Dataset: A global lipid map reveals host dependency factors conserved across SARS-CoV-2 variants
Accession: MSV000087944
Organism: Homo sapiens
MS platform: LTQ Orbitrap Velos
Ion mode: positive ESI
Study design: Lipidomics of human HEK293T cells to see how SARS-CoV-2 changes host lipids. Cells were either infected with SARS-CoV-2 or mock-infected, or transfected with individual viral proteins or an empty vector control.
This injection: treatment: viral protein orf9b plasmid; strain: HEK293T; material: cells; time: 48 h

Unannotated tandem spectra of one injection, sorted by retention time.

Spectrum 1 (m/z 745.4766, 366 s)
686.5359 | 1.00
685.5821 | 0.92
745.4857 | 0.74
687.4199 | 0.49
727.6661 | 0.43
701.3067 | 0.43
415.2582 | 0.43
537.2817 | 0.36
627.4728 | 0.36
669.6447 | 0.34

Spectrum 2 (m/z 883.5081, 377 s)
825.5001 | 1.00
865.8015 | 0.22
807.6814 | 0.10
823.4896 | 0.10
553.3085 | 0.09
824.4957 | 0.09
707.4807 | 0.08
834.0042 | 0.08
781.3342 | 0.07
690.8043 | 0.07

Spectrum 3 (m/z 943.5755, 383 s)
925.6042 | 1.00
926.6149 | 0.81
885.5046 | 0.54
858.6850 | 0.37
454.2197 | 0.26
923.3045 | 0.23
354.1574 | 0.23
778.5325 | 0.23
835.9343 | 0.22
911.7186 | 0.20

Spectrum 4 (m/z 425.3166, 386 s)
117.1135 | 1.00
386.1393 | 0.73
332.9295 | 0.62
93.0692 | 0.61
92.9664 | 0.60
330.1017 | 0.58
222.1861 | 0.56
152.8367 | 0.54
191.2460 | 0.54

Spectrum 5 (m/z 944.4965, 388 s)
928.5229 | 1.00
927.5969 | 0.40
909.7334 | 0.14
901.6136 | 0.13
285.1486 | 0.10
735.4904 | 0.09
885.6729 | 0.09
910.6855 | 0.08
853.7215 | 0.08
788.5398 | 0.08

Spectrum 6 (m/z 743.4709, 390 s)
473.0638 | 1.00
533.1603 | 0.30
725.4892 | 0.27
685.3880 | 0.23
353.1679 | 0.17
215.0258 | 0.16
683.3757 | 0.14
519.2288 | 0.13
695.3699 | 0.13
648.5131 | 0.12

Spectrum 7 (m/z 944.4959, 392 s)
927.6080 | 1.00
926.9449 | 0.44
777.4794 | 0.12
909.6365 | 0.11
925.9335 | 0.08
815.8357 | 0.07
802.4645 | 0.06
475.3600 | 0.06
643.2294 | 0.05
856.8732 | 0.05

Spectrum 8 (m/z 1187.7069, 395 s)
1129.7092 | 1.00
857.4855 | 0.40
1187.6985 | 0.37
879.3605 | 0.17
897.6243 | 0.16
1082.0507 | 0.16
1168.7354 | 0.14
549.3882 | 0.12
1169.6401 | 0.11
903.1073 | 0.10

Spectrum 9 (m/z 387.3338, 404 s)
329.3149 | 1.00
369.3582 | 0.14
325.2966 | 0.12
327.3115 | 0.06

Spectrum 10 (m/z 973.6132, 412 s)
914.6605 | 1.00
896.8077 | 0.83
913.6174 | 0.75
915.5018 | 0.50
458.2369 | 0.44
559.3549 | 0.36
955.5663 | 0.35
585.4101 | 0.34
735.9925 | 0.29
283.1693 | 0.27

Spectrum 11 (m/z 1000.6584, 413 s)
913.6337 | 1.00
457.2768 | 0.22
685.5245 | 0.19
667.5490 | 0.18
895.6076 | 0.17
912.7773 | 0.14
439.3233 | 0.14
585.3143 | 0.13
813.5195 | 0.10
795.5903 | 0.09

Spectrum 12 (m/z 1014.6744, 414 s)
913.5093 | 1.00
439.3967 | 0.27
901.2613 | 0.17
457.3121 | 0.14
895.5833 | 0.14
997.3417 | 0.10
539.4282 | 0.09
817.5018 | 0.08
991.3655 | 0.08
816.2683 | 0.07

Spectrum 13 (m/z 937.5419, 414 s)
936.7194 | 1.00
937.5616 | 0.99

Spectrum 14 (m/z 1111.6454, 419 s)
1053.6053 | 1.00
1009.6401 | 0.17
1093.9979 | 0.10
1052.5309 | 0.09
825.5463 | 0.07
935.5278 | 0.07
1051.6881 | 0.06
707.4203 | 0.05
1035.7140 | 0.04

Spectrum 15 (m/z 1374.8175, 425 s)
1357.8137 | 1.00
1356.7598 | 0.13
1374.8185 | 0.12
1340.0604 | 0.06

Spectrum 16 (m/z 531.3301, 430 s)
473.3337 | 1.00
485.3425 | 0.31
513.3873 | 0.20
514.3629 | 0.18
486.2921 | 0.15
472.6924 | 0.15
359.2303 | 0.13
503.3707 | 0.10
471.3036 | 0.07
512.3774 | 0.07

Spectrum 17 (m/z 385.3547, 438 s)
327.3083 | 1.00
367.3017 | 0.64
368.3954 | 0.13
323.3722 | 0.11
339.3677 | 0.08
319.1645 | 0.07
235.2402 | 0.07
313.2656 | 0.07
251.2196 | 0.06
341.3937 | 0.06

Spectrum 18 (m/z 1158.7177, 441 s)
1142.0366 | 1.00
1141.1399 | 0.22
1123.6498 | 0.15
913.5468 | 0.08
685.4070 | 0.08
1041.5508 | 0.05
667.4122 | 0.04

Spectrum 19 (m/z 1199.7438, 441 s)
1141.6599 | 1.00
685.4394 | 0.46
1104.2622 | 0.30
1166.1040 | 0.29
1123.8103 | 0.27
1170.7640 | 0.27
667.5522 | 0.26
1083.7523 | 0.25
1140.6791 | 0.21
1041.5258 | 0.21

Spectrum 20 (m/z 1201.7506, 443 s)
1142.4897 | 1.00
1141.4431 | 0.61
914.6500 | 0.37
913.6650 | 0.35
1143.4910 | 0.27
1123.9260 | 0.22
813.3398 | 0.22
439.2839 | 0.17
895.6022 | 0.17
557.5201 | 0.15

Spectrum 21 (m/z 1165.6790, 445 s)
1166.0018 | 1.00
1164.9836 | 0.97

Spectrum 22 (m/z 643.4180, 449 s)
625.4641 | 1.00
626.5330 | 0.49
585.3621 | 0.41
624.4872 | 0.31
219.1497 | 0.19
539.3911 | 0.16
433.3529 | 0.15
547.7244 | 0.15
457.3126 | 0.14
537.2582 | 0.14

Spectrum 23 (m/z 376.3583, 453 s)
136.0687 | 1.00
91.0412 | 0.23
268.2765 | 0.16
358.3770 | 0.15
284.3327 | 0.14
252.2506 | 0.10
152.0098 | 0.10
240.2385 | 0.10
239.2202 | 0.08
277.1119 | 0.08

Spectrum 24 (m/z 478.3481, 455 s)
478.3464 | 1.00
396.3160 | 0.54
460.3440 | 0.45
311.0735 | 0.21
332.2254 | 0.16
395.2898 | 0.12
459.4803 | 0.12
461.3004 | 0.10
442.1733 | 0.09
419.2856 | 0.08

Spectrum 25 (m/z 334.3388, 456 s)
91.0683 | 1.00
92.0617 | 0.40
242.2553 | 0.18

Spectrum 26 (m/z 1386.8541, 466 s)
1369.8671 | 1.00
1351.7058 | 0.53
1369.1643 | 0.40
913.4114 | 0.31
1141.5621 | 0.26
685.4034 | 0.20
667.3223 | 0.16
1123.5996 | 0.16
457.2235 | 0.13
1041.5823 | 0.12

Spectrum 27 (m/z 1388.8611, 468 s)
1371.9537 | 1.00
1353.9408 | 0.33
1371.1807 | 0.29
915.6791 | 0.16
1142.7906 | 0.12
914.6438 | 0.12
1143.8232 | 0.11
1353.0813 | 0.11
1271.7048 | 0.09
687.5216 | 0.09

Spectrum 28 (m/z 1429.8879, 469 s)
1371.9042 | 1.00
686.4977 | 0.57
1120.8295 | 0.45
685.5347 | 0.37
877.9758 | 0.37
1369.8998 | 0.30
1241.5460 | 0.28
896.3856 | 0.28
1370.6877 | 0.27
814.4294 | 0.25

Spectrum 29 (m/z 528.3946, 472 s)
184.0736 | 1.00
104.1070 | 0.38
511.3924 | 0.17
323.9944 | 0.09
387.3611 | 0.07
228.9416 | 0.07
500.0015 | 0.07
480.2828 | 0.07
215.8008 | 0.06
209.0692 | 0.06

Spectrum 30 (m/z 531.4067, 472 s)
184.0738 | 1.00
104.1072 | 0.43
185.0774 | 0.25
512.3930 | 0.10
105.1105 | 0.10
186.0782 | 0.05
531.4026 | 0.04

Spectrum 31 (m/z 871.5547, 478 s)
827.5601 | 1.00
853.7709 | 0.87
551.4348 | 0.81
457.0867 | 0.79
854.7763 | 0.50
821.7875 | 0.48
773.8363 | 0.48
730.0859 | 0.47
747.3586 | 0.42
853.1512 | 0.39

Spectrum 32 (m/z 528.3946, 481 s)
510.3969 | 1.00
184.0184 | 0.32
511.3843 | 0.11
509.4280 | 0.05

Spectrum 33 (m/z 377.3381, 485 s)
133.0862 | 1.00
195.1232 | 0.45
115.0042 | 0.12
103.9786 | 0.11
122.1184 | 0.10
91.9171 | 0.10
103.9681 | 0.10

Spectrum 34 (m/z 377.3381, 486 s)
195.1341 | 1.00
359.3044 | 0.31
133.0816 | 0.18
177.1360 | 0.16
151.1542 | 0.12
271.2927 | 0.11
278.8849 | 0.10
349.3210 | 0.07
152.1097 | 0.07
269.2522 | 0.06

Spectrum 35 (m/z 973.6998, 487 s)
487.3542 | 1.00
469.3961 | 0.23
346.2565 | 0.15
486.5810 | 0.10
955.6147 | 0.06

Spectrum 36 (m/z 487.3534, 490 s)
347.3371 | 1.00
346.3338 | 0.12
273.3002 | 0.05

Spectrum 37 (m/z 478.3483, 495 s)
396.2884 | 1.00
374.1787 | 0.38
200.2063 | 0.36
460.4517 | 0.19
118.0227 | 0.14
311.2658 | 0.08
379.3811 | 0.07
212.2358 | 0.07
397.2920 | 0.06
168.0341 | 0.05

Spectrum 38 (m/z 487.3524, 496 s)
346.3336 | 1.00
315.3390 | 0.07

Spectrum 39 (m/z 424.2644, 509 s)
105.0753 | 1.00
329.2505 | 0.63
147.1109 | 0.08
131.1373 | 0.08
209.1838 | 0.07
197.1347 | 0.04

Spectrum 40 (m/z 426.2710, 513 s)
105.0702 | 1.00
106.0734 | 0.79
107.0774 | 0.12
331.2017 | 0.06
252.1486 | 0.06

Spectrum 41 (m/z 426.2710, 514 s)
303.1871 | 1.00
302.1956 | 0.74
226.1319 | 0.37
301.1737 | 0.21
225.1260 | 0.18
227.0920 | 0.15
105.1224 | 0.14
331.2267 | 0.11
106.0275 | 0.09
330.2466 | 0.07

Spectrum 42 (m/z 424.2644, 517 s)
301.2269 | 1.00
225.1934 | 0.36
105.1029 | 0.11
329.2724 | 0.08

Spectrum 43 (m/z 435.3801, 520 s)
417.3832 | 1.00
239.1565 | 0.47
416.3006 | 0.46
133.0713 | 0.18
237.2613 | 0.14
329.0042 | 0.13
285.3010 | 0.11
407.3480 | 0.11
268.2217 | 0.11
375.0349 | 0.10

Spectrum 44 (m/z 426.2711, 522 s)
303.1697 | 1.00
302.1873 | 0.83
226.1358 | 0.38
227.1413 | 0.20
225.1186 | 0.20
301.1957 | 0.17
105.0386 | 0.13
331.2590 | 0.09
106.0406 | 0.09
330.2442 | 0.04

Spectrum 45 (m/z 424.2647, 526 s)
301.1490 | 1.00
225.1094 | 0.38
105.0386 | 0.11
329.1769 | 0.08

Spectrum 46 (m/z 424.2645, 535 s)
301.1285 | 1.00
225.1170 | 0.35
105.0317 | 0.11
329.1503 | 0.07

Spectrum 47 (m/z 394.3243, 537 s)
302.2936 | 1.00
377.3465 | 0.94
376.3636 | 0.71
268.3164 | 0.66
358.3528 | 0.40
366.3759 | 0.17
384.0515 | 0.13
144.0536 | 0.12
336.3313 | 0.11
227.2508 | 0.10

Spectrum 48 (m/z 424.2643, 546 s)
301.1495 | 1.00
225.0977 | 0.37
105.0381 | 0.11
329.1700 | 0.09

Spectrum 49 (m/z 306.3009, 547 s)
236.2377 | 1.00
234.2205 | 0.16
146.0959 | 0.13
236.2004 | 0.13
281.0580 | 0.10
115.9152 | 0.09
207.2627 | 0.08
249.9278 | 0.08
91.0736 | 0.08
96.9601 | 0.07

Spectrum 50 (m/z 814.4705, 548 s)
756.4066 | 1.00
796.4672 | 0.09
768.8834 | 0.08
631.2778 | 0.08
754.1257 | 0.07
775.1357 | 0.07
755.3208 | 0.05
685.3550 | 0.05
732.3604 | 0.05
457.2243 | 0.05

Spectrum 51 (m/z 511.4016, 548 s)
364.2708 | 1.00
493.4046 | 0.78
494.5026 | 0.64
453.3558 | 0.31
492.3959 | 0.17
452.6801 | 0.14
451.2664 | 0.10
479.3753 | 0.10
365.2306 | 0.08
433.2580 | 0.06

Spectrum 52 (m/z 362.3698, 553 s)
91.0606 | 1.00
92.0426 | 0.40

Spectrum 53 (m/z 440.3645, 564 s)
422.3199 | 1.00
421.3252 | 0.40
423.3118 | 0.28
193.0568 | 0.19
382.2833 | 0.19
273.2941 | 0.17
293.1648 | 0.10
194.0390 | 0.10
395.2134 | 0.09
403.3813 | 0.09

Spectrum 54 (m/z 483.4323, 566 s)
465.3165 | 1.00
466.4562 | 0.43
425.4148 | 0.14
483.4345 | 0.10
342.3284 | 0.09
316.3582 | 0.09
441.4375 | 0.07
413.2981 | 0.07
367.2436 | 0.05
125.0912 | 0.05

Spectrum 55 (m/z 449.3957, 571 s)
431.4249 | 1.00
282.2713 | 0.58
432.4782 | 0.30
391.4297 | 0.25
430.4074 | 0.23
239.2628 | 0.21
225.2217 | 0.21
413.3714 | 0.13
337.2190 | 0.13
343.3954 | 0.13

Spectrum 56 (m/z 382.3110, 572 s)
300.3259 | 1.00
257.2341 | 0.70
364.4312 | 0.28
299.1745 | 0.15
340.7520 | 0.09
159.0344 | 0.08
133.1188 | 0.08
372.1364 | 0.07
322.3118 | 0.06
225.2491 | 0.06

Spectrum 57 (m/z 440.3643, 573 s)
422.4477 | 1.00
423.4639 | 0.40
382.2267 | 0.19
404.4939 | 0.17
273.2441 | 0.14
421.5038 | 0.13
395.9370 | 0.13
272.1720 | 0.11
394.4062 | 0.10
322.3255 | 0.09

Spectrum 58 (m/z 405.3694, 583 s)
195.1266 | 1.00
327.1696 | 0.57
387.2739 | 0.51
133.1034 | 0.26
309.2723 | 0.09
211.1827 | 0.08
151.1465 | 0.08
373.1470 | 0.07
323.2140 | 0.07
177.1263 | 0.07

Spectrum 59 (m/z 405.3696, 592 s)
387.3106 | 1.00
195.2002 | 0.93
327.2298 | 0.59
369.2886 | 0.28
361.3737 | 0.25
132.9712 | 0.23
255.2970 | 0.21
89.0834 | 0.16
293.2168 | 0.13
388.2493 | 0.13

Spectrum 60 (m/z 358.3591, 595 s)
340.4027 | 1.00
297.3666 | 0.49
107.1273 | 0.19
88.0199 | 0.10
210.2120 | 0.07
343.3191 | 0.07
249.1868 | 0.06
341.3846 | 0.05
327.3326 | 0.05
330.3839 | 0.05

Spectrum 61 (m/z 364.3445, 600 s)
272.3245 | 1.00
290.3112 | 0.68
346.3611 | 0.58
254.3098 | 0.20
345.4021 | 0.18
289.3597 | 0.07
253.2971 | 0.06

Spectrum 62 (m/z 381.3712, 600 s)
354.1914 | 1.00
205.1806 | 0.97
110.9885 | 0.94
230.8835 | 0.91
171.1161 | 0.81
98.8754 | 0.75

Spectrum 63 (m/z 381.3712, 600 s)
363.2814 | 1.00
315.3235 | 0.18
232.9897 | 0.08
300.2651 | 0.05
321.2757 | 0.05
221.2443 | 0.05
322.2046 | 0.05
293.2460 | 0.05
331.2697 | 0.04
219.2016 | 0.04

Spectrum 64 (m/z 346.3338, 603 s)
272.3317 | 1.00
290.2675 | 0.19
121.1412 | 0.10
328.3795 | 0.08
135.1443 | 0.08
97.1017 | 0.06
149.1832 | 0.05
111.0688 | 0.05
95.0916 | 0.04

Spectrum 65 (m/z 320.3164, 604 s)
261.8495 | 1.00
195.8537 | 0.97
195.0243 | 0.96
259.9868 | 0.92
201.1358 | 0.92

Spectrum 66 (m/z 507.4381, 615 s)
489.4892 | 1.00
449.3871 | 0.49
340.3480 | 0.26
425.1506 | 0.25
349.2103 | 0.24
490.4104 | 0.20
488.6972 | 0.19
341.3149 | 0.17
447.3591 | 0.17
463.3970 | 0.13

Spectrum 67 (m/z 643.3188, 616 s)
561.2416 | 1.00
625.4603 | 0.63
365.1769 | 0.55
562.2529 | 0.28
624.4670 | 0.22
283.0535 | 0.16
542.4233 | 0.12
611.3383 | 0.11
585.4901 | 0.11
366.1511 | 0.11

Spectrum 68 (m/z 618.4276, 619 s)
560.4545 | 1.00
600.4327 | 0.78
601.4296 | 0.40
531.4487 | 0.38
533.4536 | 0.30
599.5304 | 0.28
572.3459 | 0.27
451.3315 | 0.22
517.4646 | 0.20
559.4241 | 0.20

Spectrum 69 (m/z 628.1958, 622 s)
611.5374 | 1.00
610.4502 | 0.95
510.3612 | 0.94
527.4776 | 0.85
609.4538 | 0.57
570.3837 | 0.52
568.3994 | 0.48
371.1246 | 0.45
569.4388 | 0.43
541.3913 | 0.39

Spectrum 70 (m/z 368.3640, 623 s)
255.9575 | 1.00
309.2806 | 0.91
327.0804 | 0.60
237.1472 | 0.50
100.0563 | 0.43
153.9080 | 0.42
185.1293 | 0.39
323.9907 | 0.39
139.8908 | 0.37
137.1322 | 0.37

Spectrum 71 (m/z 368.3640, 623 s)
309.2536 | 1.00
350.2952 | 0.79
351.3736 | 0.55
327.1686 | 0.33
294.3474 | 0.30
229.0813 | 0.27
270.2186 | 0.25
336.0263 | 0.22
255.9014 | 0.22
287.1000 | 0.22

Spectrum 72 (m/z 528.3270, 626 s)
225.1144 | 1.00
131.0429 | 0.75
301.1698 | 0.57
433.2795 | 0.18
147.0317 | 0.14
197.0748 | 0.14
405.2623 | 0.12
329.1755 | 0.05
509.3730 | 0.04
209.0130 | 0.04

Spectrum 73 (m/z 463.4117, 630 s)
297.2460 | 1.00
105.0695 | 0.80
157.9966 | 0.45
112.8489 | 0.45
389.2747 | 0.43
327.3434 | 0.41
324.0151 | 0.40
227.2277 | 0.39
95.0272 | 0.38
99.0307 | 0.38

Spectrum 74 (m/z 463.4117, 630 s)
445.4391 | 1.00
403.2721 | 0.47
446.2710 | 0.42
296.3697 | 0.33
405.4055 | 0.30
444.4523 | 0.25
264.9799 | 0.25
435.3206 | 0.24
430.0602 | 0.13
317.3770 | 0.12

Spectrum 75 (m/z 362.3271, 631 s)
232.0091 | 1.00

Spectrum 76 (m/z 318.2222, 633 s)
262.2536 | 1.00
290.2809 | 0.64
301.2150 | 0.51
105.9651 | 0.50
303.0627 | 0.49
144.9990 | 0.47
291.0192 | 0.40
244.1964 | 0.37
157.1114 | 0.36
240.2103 | 0.33

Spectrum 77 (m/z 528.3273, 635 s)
225.1692 | 1.00
301.1809 | 0.58
131.0105 | 0.57
510.5101 | 0.25
209.1779 | 0.20
509.3957 | 0.17
433.3661 | 0.15
511.5339 | 0.14
405.2847 | 0.14
197.1072 | 0.13

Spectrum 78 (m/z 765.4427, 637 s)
660.3646 | 1.00
602.4127 | 0.72
659.3689 | 0.35
747.6011 | 0.22
683.4880 | 0.17
661.3226 | 0.14
719.9114 | 0.12
707.1180 | 0.11
746.6707 | 0.11
725.5568 | 0.10

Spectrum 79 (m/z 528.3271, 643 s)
131.0712 | 1.00
405.2844 | 0.78
301.1940 | 0.69
225.1438 | 0.69
197.0874 | 0.39
209.1284 | 0.39
519.1844 | 0.36
329.2417 | 0.26
207.1219 | 0.13
251.1685 | 0.12

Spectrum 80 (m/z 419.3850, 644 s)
341.1557 | 1.00
105.0705 | 0.90
133.0867 | 0.60
252.1785 | 0.54
149.0241 | 0.38
256.8218 | 0.38
193.8620 | 0.38
108.1385 | 0.38
132.8912 | 0.37
366.3397 | 0.36

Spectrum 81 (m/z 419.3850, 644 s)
401.4438 | 1.00
195.1555 | 0.68
177.1935 | 0.37
341.2259 | 0.30
361.3839 | 0.29
275.0848 | 0.25
293.1951 | 0.25
400.7702 | 0.23
133.1761 | 0.22
127.0169 | 0.21

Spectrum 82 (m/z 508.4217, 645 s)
491.3563 | 1.00
281.1487 | 0.13
299.2693 | 0.12
489.7488 | 0.05

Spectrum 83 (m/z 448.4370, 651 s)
430.3272 | 1.00
281.2718 | 0.45
431.2761 | 0.44
282.1476 | 0.24
406.4954 | 0.21
361.6824 | 0.20
420.3179 | 0.19
390.3079 | 0.18
280.2668 | 0.16
413.4346 | 0.16

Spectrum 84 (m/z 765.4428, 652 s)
660.2863 | 1.00
602.4247 | 0.68
747.5737 | 0.59
659.3507 | 0.46
707.3334 | 0.39
683.4437 | 0.36
705.3863 | 0.30
601.3858 | 0.24
746.5217 | 0.23
664.2884 | 0.20

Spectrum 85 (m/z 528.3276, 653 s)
209.0912 | 1.00
405.2511 | 0.73
509.4198 | 0.64
225.1009 | 0.50
131.0358 | 0.38
329.1531 | 0.31
301.1967 | 0.27
519.0996 | 0.27
510.4185 | 0.22
197.0800 | 0.20

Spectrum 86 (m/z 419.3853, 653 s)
252.1742 | 1.00
323.9993 | 0.94
105.0696 | 0.91
145.9708 | 0.68
194.9355 | 0.56
108.1213 | 0.51

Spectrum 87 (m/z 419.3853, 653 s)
401.2558 | 1.00
275.2292 | 0.45
127.0959 | 0.22
252.1346 | 0.16
85.1095 | 0.15
195.1385 | 0.14
177.0920 | 0.14
299.2343 | 0.11
402.4821 | 0.11
387.2928 | 0.11

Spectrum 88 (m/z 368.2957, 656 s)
350.3178 | 1.00
217.2583 | 0.19
308.3456 | 0.15
351.2421 | 0.14
258.3140 | 0.10
216.1564 | 0.09
309.2571 | 0.08
286.3232 | 0.06
331.7834 | 0.06
327.2220 | 0.06

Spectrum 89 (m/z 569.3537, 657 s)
487.2097 | 1.00
551.4570 | 0.38
552.5090 | 0.16
402.2035 | 0.14
523.2789 | 0.07
550.4612 | 0.07
463.3626 | 0.06
511.4565 | 0.06
401.1900 | 0.06
509.3028 | 0.06

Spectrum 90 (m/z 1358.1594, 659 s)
1334.8594 | 1.00
1327.3035 | 0.95
965.5211 | 0.93
1073.8763 | 0.82
1285.2979 | 0.81
1276.3296 | 0.66
1298.7096 | 0.58
1329.0917 | 0.55
1316.9148 | 0.50
1312.7821 | 0.44

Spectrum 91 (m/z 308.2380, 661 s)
308.2377 | 1.00
129.0733 | 0.07
171.1204 | 0.04
176.1106 | 0.03
305.3596 | 0.01
270.3036 | 0.01
238.1596 | 0.01
235.9975 | 0.01
142.0573 | 0.01
252.1752 | 0.01

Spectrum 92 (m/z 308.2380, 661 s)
171.1880 | 1.00
176.1909 | 1.00
129.0326 | 0.42
218.2055 | 0.40
238.2843 | 0.39
266.2797 | 0.29
252.2467 | 0.26
196.1271 | 0.25
102.1098 | 0.25
95.1143 | 0.17

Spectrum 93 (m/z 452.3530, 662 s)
345.3116 | 1.00
435.3346 | 0.68
259.1693 | 0.42
434.2864 | 0.38
363.3628 | 0.21
290.2954 | 0.17
193.1646 | 0.17
219.1272 | 0.15
247.2021 | 0.14
410.3363 | 0.12

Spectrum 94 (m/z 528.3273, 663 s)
209.1128 | 1.00
405.2371 | 0.90
131.0359 | 0.87
225.1273 | 0.67
301.1803 | 0.46
251.1612 | 0.46
519.0667 | 0.34
329.1826 | 0.30
197.0877 | 0.26
509.4344 | 0.13

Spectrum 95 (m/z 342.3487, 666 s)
283.2656 | 1.00
324.0056 | 0.86
130.8484 | 0.68
300.3260 | 0.65
236.8923 | 0.64
324.2736 | 0.64
206.2564 | 0.64
334.8041 | 0.59
145.0471 | 0.52

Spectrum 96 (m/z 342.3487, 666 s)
324.2733 | 1.00
300.2298 | 0.24
310.2596 | 0.22
88.0965 | 0.17
312.7408 | 0.15
143.0584 | 0.13
307.3234 | 0.12
257.1006 | 0.09
185.2029 | 0.09
282.3391 | 0.09

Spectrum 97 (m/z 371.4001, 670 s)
309.2929 | 1.00
265.2487 | 0.49
283.2137 | 0.39
259.1873 | 0.09
247.1852 | 0.09
353.3715 | 0.08
354.3210 | 0.08

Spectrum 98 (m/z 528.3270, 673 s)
131.0451 | 1.00
301.1578 | 0.59
405.2064 | 0.55
225.1129 | 0.51
251.1321 | 0.48
197.0757 | 0.43
519.1001 | 0.38
207.0802 | 0.16
223.2007 | 0.11
329.2175 | 0.10

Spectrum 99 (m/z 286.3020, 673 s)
285.2990 | 1.00
286.3060 | 0.25
286.2548 | 0.14
286.1589 | 0.03
285.3382 | 0.02
285.2448 | 0.02
286.0663 | 0.02
285.3238 | 0.01
286.1270 | 0.01
285.3582 | 0.01

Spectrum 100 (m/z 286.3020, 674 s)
268.2890 | 1.00
244.2211 | 0.24
197.1336 | 0.13
252.2236 | 0.11
269.1183 | 0.11
263.7036 | 0.10
71.0893 | 0.09
267.2003 | 0.08
258.2160 | 0.07
170.9318 | 0.06

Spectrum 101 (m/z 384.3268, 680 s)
366.3866 | 1.00
302.3478 | 0.91
259.2916 | 0.72
257.2432 | 0.42
367.3109 | 0.31
324.3186 | 0.31
342.2508 | 0.31
272.2950 | 0.24
201.1958 | 0.20
301.3776 | 0.19

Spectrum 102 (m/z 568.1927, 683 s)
550.5162 | 1.00
401.3684 | 0.73
367.2617 | 0.66
519.1439 | 0.58
551.5590 | 0.57
549.5199 | 0.40
295.1948 | 0.40
510.3371 | 0.26
559.6959 | 0.22
358.2990 | 0.21

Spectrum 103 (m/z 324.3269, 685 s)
324.3264 | 1.00
242.2484 | 0.10

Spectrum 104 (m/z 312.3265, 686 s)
312.3269 | 1.00
311.3148 | 0.27
312.2725 | 0.24
311.2600 | 0.11
312.3632 | 0.09
312.1777 | 0.05
312.0848 | 0.03
312.0020 | 0.01
312.2428 | 0.01

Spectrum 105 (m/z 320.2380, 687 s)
264.2538 | 1.00
278.3344 | 0.60
224.2101 | 0.36
250.2245 | 0.34
222.2667 | 0.28
236.2672 | 0.23
196.2042 | 0.20
303.1127 | 0.20
302.3251 | 0.18
105.1288 | 0.15

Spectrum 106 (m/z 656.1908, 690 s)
519.1932 | 1.00
353.2144 | 0.90
352.2065 | 0.20
354.2228 | 0.15
365.1141 | 0.15
437.1152 | 0.11
199.1358 | 0.11
385.1856 | 0.06
212.1432 | 0.05
353.1134 | 0.04

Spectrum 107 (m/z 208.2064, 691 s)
208.2066 | 1.00
152.1443 | 0.01

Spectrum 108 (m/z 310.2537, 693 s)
293.2932 | 1.00
275.2997 | 0.62
254.2147 | 0.12
198.2089 | 0.11
156.1555 | 0.06
195.0941 | 0.05
142.1621 | 0.04
292.3223 | 0.04

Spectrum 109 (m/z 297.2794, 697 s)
297.2795 | 1.00
296.2379 | 0.11
297.2488 | 0.03
296.3313 | 0.02
297.3313 | 0.02
297.2227 | 0.01
297.0576 | 0.01
297.1533 | 0.01
296.1439 | 0.01
297.2293 | 0.01

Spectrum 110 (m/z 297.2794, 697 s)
279.2502 | 1.00
215.0803 | 0.18
97.1080 | 0.16
251.2645 | 0.16
185.0966 | 0.16
227.2238 | 0.11
280.2414 | 0.09
145.0651 | 0.08
177.1127 | 0.07
125.1482 | 0.07

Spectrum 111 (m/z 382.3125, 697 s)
382.3102 | 1.00
364.2997 | 0.01

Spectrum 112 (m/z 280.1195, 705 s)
280.1198 | 1.00
167.9942 | 0.91

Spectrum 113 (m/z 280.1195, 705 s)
167.9651 | 1.00
263.3164 | 0.25
205.9954 | 0.23
262.2384 | 0.18
244.2477 | 0.15
270.7717 | 0.12
203.1729 | 0.10
245.2625 | 0.09
234.2660 | 0.09
185.9413 | 0.07

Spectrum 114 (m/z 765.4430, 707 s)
747.3773 | 1.00
660.4227 | 0.53
683.4457 | 0.40
706.8452 | 0.26
731.4929 | 0.20
752.4665 | 0.20
739.2786 | 0.17
184.0303 | 0.15
701.8763 | 0.15
661.4870 | 0.13

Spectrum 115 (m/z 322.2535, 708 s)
322.2540 | 1.00
95.9769 | 0.01
289.2177 | 0.01
317.6912 | 0.01
314.9156 | 0.01
224.8677 | 0.01
218.2112 | 0.01
100.0042 | 0.01
90.9551 | 0.01
122.1461 | 0.01

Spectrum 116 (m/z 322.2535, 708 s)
280.3203 | 1.00
168.0785 | 0.50
304.2484 | 0.49
313.0596 | 0.46
211.2653 | 0.36
247.1022 | 0.35
238.2216 | 0.30
305.3686 | 0.30
177.1552 | 0.26
210.0950 | 0.18

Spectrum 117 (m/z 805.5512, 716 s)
414.3126 | 1.00
415.3085 | 0.54
413.3273 | 0.51

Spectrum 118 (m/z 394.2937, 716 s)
150.0271 | 1.00
149.0241 | 0.82
341.8943 | 0.64
151.0284 | 0.48
277.8963 | 0.46
283.8861 | 0.45
250.2906 | 0.40
169.1027 | 0.39
235.0357 | 0.39
176.7832 | 0.38
